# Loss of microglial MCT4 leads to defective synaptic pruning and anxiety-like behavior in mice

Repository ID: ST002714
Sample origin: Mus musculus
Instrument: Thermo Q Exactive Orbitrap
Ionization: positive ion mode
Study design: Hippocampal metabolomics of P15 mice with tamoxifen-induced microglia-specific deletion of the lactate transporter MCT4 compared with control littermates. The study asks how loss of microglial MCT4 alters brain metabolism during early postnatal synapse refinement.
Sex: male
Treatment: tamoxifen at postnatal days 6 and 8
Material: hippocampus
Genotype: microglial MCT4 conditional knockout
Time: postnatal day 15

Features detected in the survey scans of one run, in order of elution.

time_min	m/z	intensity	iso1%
4.88	141.953	5.6e4	-
4.88	168.010	3.8e4	-
4.88	275.960	3.8e4	-
4.88	143.963	3.7e4	-
4.88	199.076	3.7e4	-
4.88	87.055	3.4e4	-
4.88	231.971	2.9e4	-
4.89	151.983	3.3e4	-
4.90	417.847	4.9e4	-
4.90	83.022	3.5e4	-
4.90	257.968	3.0e4	-
4.90	165.983	2.9e4	-
4.90	211.169	2.5e4	-
4.90	102.039	2.7e4	-
4.91	133.975	1.2e5	-
4.91	141.953	5.6e4	-
4.91	225.996	4.7e4	-
4.91	131.979	4.7e4	-
4.91	201.991	3.6e4	-
4.91	184.486	2.7e4	-
4.92	282.905	4.3e4	-
4.92	154.999	4.2e4	-
4.92	137.000	3.0e4	-
4.93	323.888	4.0e4	-
4.93	113.036	4.0e4	-
4.93	112.021	3.0e4	-
4.93	225.132	2.9e4	-
4.93	209.154	3.4e4	-
4.93	160.966	2.8e4	-
4.94	124.039	5.6e4	-
4.94	195.121	3.3e4	-
4.94	267.268	2.6e4	-
4.95	182.996	4.3e4	-
4.95	136.048	3.6e4	-
4.95	78.500	3.6e4	-
4.95	163.940	2.6e4	-
4.95	269.247	2.6e4	-
4.96	120.015	4.0e4	-
4.96	126.537	3.6e4	-
4.96	111.081	3.4e4	-
4.96	111.055	3.3e4	-
4.96	151.983	3.1e4	-
4.97	133.975	1.0e5	-
4.97	141.953	5.7e4	-
4.97	181.015	3.6e4	-
4.97	190.979	3.1e4	-
4.97	250.147	2.8e4	-
4.98	106.963	2.8e4	-
4.98	72.045	2.7e4	-
